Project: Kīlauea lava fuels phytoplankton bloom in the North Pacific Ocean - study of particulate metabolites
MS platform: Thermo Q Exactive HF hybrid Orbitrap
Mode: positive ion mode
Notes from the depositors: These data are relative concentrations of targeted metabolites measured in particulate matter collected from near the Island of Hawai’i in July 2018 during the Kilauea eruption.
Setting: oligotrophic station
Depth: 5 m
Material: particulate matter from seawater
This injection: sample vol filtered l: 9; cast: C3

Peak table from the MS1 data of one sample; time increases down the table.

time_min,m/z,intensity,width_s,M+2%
2.12,240.0544,4.5e4,2,-
2.12,140.5337,3.3e4,12,-
2.12,224.0768,3.3e4,2,-
2.13,183.0629,5.0e4,3,-
2.15,180.5745,6.1e4,6,-
2.15,208.5750,3.4e4,11,-
2.15,152.9472,3.3e4,30,-
2.15,99.0142,8.7e4,16,-
2.15,111.5220,3.9e4,2,-
2.15,167.0698,3.7e4,3,-
2.16,141.9836,8.1e4,4,-
2.16,172.9961,5.1e4,5,-
2.16,245.0955,3.8e4,36,-
2.17,136.0758,4.5e4,41,-
2.17,363.1625,4.4e4,3,-
2.17,301.8884,3.7e4,7,-
2.17,358.2072,1.4e5,3,-
2.17,180.5747,6.0e4,6,-
2.17,245.9155,3.8e4,7,-
2.17,173.9589,3.3e4,11,-
2.18,282.1158,5.2e4,3,-
2.18,222.6130,4.8e4,10,-
2.18,111.5219,4.4e4,2,-
2.19,272.9616,3.7e4,12,-
2.19,173.9596,3.7e4,8,-
2.20,227.1754,2.9e5,4,-
2.20,220.9344,3.3e4,27,-
2.20,111.5219,4.2e4,2,-
2.21,160.0228,5.4e4,5,-
2.22,284.1493,2.1e5,4,-
2.22,94.5461,2.0e5,12,-
2.22,110.5220,1.8e5,13,-
2.22,115.0950,3.3e4,6,-
2.23,141.9834,7.9e4,3,-
2.23,222.6144,4.4e4,2,-
2.23,172.9962,4.1e4,9,-
2.23,246.9552,3.3e4,15,-
2.24,111.5220,4.8e4,2,-
2.24,158.1176,4.2e4,9,-
2.26,108.5179,3.6e4,38,-
2.26,94.5461,1.8e5,9,-
2.26,183.9885,6.6e4,17,-
2.27,141.9834,7.2e4,3,-
2.27,213.9247,4.3e4,23,-
2.29,155.0703,6.0e4,18,-
2.29,223.0635,4.0e4,95,-
2.30,111.5219,4.0e4,1,-
2.30,154.9669,4.0e4,55,-
2.30,178.9907,1.1e5,96,-
2.30,141.9835,8.9e4,2,-
2.30,113.0170,3.8e4,15,-
2.31,156.1020,5.6e4,5,-
2.31,180.5738,4.5e4,6,-
2.31,174.1125,6.8e4,4,-
2.31,129.0530,3.3e4,9,-
2.32,128.1072,5.3e4,8,-
2.32,200.9911,6.0e4,2,-
2.32,293.0808,4.1e4,4,-
2.32,176.9275,3.5e4,60,-
2.32,158.1540,3.4e4,19,-
2.32,252.0544,3.4e4,3,-
2.33,125.9644,6.5e4,110,-
2.33,298.0421,3.9e4,21,-
2.33,214.9003,6.2e4,3,-
2.33,213.2834,6.0e4,3,-
2.34,141.9835,9.2e4,3,-
2.34,200.9909,5.5e4,2,-
2.35,245.1861,9.5e4,3,-
2.35,160.0228,7.5e4,6,-
2.35,222.6130,7.4e4,10,-
2.35,378.2149,4.9e4,3,-
2.35,260.1509,4.9e4,71,-
2.35,238.0675,3.3e4,5,-
2.36,118.0733,9.5e4,3,-
2.36,117.9598,9.2e4,119,-
2.36,112.9671,7.6e4,148,-
2.36,331.9160,4.2e4,33,-
2.36,278.8905,4.0e4,5,-
2.36,140.5337,3.9e4,10,-
2.36,107.9508,3.9e4,57,-
2.36,97.9692,3.8e4,13,-
2.36,149.9561,3.8e4,26,-
2.36,148.5225,5.8e4,11,-
2.36,111.5221,5.3e4,4,-
2.36,119.0796,3.9e4,3,-
2.36,129.0534,3.5e4,6,-
2.37,134.0935,2.5e5,3,-
2.37,121.0953,1.5e5,3,-
2.37,245.1587,1.3e5,4,-
2.37,146.0918,1.1e5,3,-
2.37,120.0890,6.8e4,4,-
2.37,181.1273,6.4e4,4,-
2.37,93.0704,4.5e4,36,-
2.37,161.0961,4.0e4,53,-
2.37,127.1119,3.8e4,67,-
2.37,160.9870,3.5e4,10,-
2.37,94.0736,3.4e4,2,-
2.37,214.1152,4.8e4,63,-
2.37,166.9908,4.4e4,81,-
2.37,132.0778,4.3e4,2,-
2.37,101.0965,3.5e4,76,-
2.37,198.9652,3.5e4,14,-
2.37,95.5460,3.5e4,6,-
2.38,164.1262,7.2e5,3,-
2.38,146.0934,2.2e5,4,-
2.38,110.5220,1.7e5,7,-
2.38,160.0228,7.8e4,7,-
2.38,147.6416,6.6e4,2,-
2.38,222.6146,5.6e4,3,-
2.38,231.8748,3.7e4,25,-
2.38,141.0545,3.6e4,17,-
2.38,216.0958,1.5e5,13,-
2.38,133.0857,6.0e4,4,-
2.38,163.1168,4.0e4,3,-
2.38,353.0556,3.4e4,29,-
2.39,132.0037,1.1e5,454,-
2.39,151.0914,1.0e5,4,-
2.39,172.9954,4.0e4,5,-
2.39,173.9597,3.7e4,9,-
2.39,224.0118,3.3e4,22,-
2.39,141.9835,8.6e4,9,-
2.39,180.5747,6.9e4,5,-
2.39,135.9702,3.3e4,29,-
2.40,197.0969,7.7e4,4,-
2.40,140.0682,7.1e4,154,-
2.40,194.0594,3.7e4,49,-
2.40,229.9580,3.6e4,25,-
2.40,114.4977,3.3e4,7,-
2.40,160.1332,4.9e4,3,-
2.41,200.9913,6.1e4,7,-
2.41,142.1227,3.8e4,4,-
2.42,200.9724,1.7e5,148,-
2.42,172.9963,4.1e4,6,-
2.43,213.2834,5.7e4,11,-
2.43,214.9003,5.2e4,3,-
2.43,272.9616,3.3e4,24,-
2.45,94.5464,1.7e5,10,-
2.46,190.0724,3.1e5,5,-
2.46,94.5464,1.9e5,7,-
2.46,265.1548,5.8e4,4,-
2.46,95.5460,3.5e4,4,-
2.47,180.5747,5.5e4,5,-
2.48,183.9886,6.2e4,46,-
2.49,104.1074,3.2e4,20,-
2.51,111.5219,4.1e4,4,-
2.51,172.9940,3.3e4,12,-
2.51,94.5470,1.1e5,1,-
2.51,180.5744,5.0e4,3,-
2.52,293.8549,3.4e4,14,-
2.53,152.0567,1.2e5,4,-
2.54,111.5221,5.1e4,2,-
2.57,160.0228,7.5e4,9,-
2.58,110.5220,1.9e5,26,-
2.58,216.0954,1.2e5,3,-
2.58,141.9834,7.1e4,5,-
2.59,176.0134,2.2e5,324,-
2.59,245.1861,7.4e4,4,-
2.59,111.5221,4.7e4,4,-
2.60,258.0424,3.7e4,6,-
2.61,216.0951,1.1e5,7,-
2.62,200.9912,5.4e4,15,-
2.63,94.5462,1.6e5,10,-
2.63,100.0333,4.1e4,26,-
2.63,90.5074,3.4e4,3,-
2.64,160.9870,3.3e4,85,-
2.64,171.1015,4.3e4,5,-
2.65,206.0673,1.6e5,4,-
2.65,111.5220,4.0e4,2,-
2.66,141.9835,7.0e4,6,-
2.66,108.5179,3.7e4,20,-
2.67,99.0141,6.7e4,10,-
2.69,180.5745,4.7e4,14,-
2.69,111.5221,4.4e4,4,-
2.69,172.9963,3.7e4,12,-
2.71,248.0507,7.1e4,148,-
2.71,185.1173,3.8e4,118,-
2.72,176.5538,3.6e5,95,-
2.72,354.0332,8.3e4,56,-
2.72,142.9963,5.7e4,58,-
2.73,231.1162,5.4e5,115,-
2.73,339.0687,2.2e5,34,-
2.73,189.9798,8.0e4,244,-
2.73,316.0527,7.1e4,13,-
2.73,159.0111,5.9e4,31,-
2.73,179.0637,4.1e4,26,-
2.73,228.1052,7.3e4,37,-
2.73,255.9442,7.2e4,199,-
2.73,180.5747,5.8e4,5,-
2.73,171.1015,4.4e4,5,-
2.74,99.5316,4.2e5,214,-
2.74,172.9954,3.3e4,4,-
2.75,245.1587,1.3e5,4,-
2.75,245.0956,3.9e4,96,-
2.75,94.5463,1.5e5,4,-
2.75,255.0111,9.5e4,21,-
2.76,142.0039,8.6e4,38,-
2.76,141.9835,6.4e4,5,-
2.76,172.9959,3.4e4,6,-
2.76,113.0170,3.3e4,11,-
2.76,259.1476,3.7e5,71,-
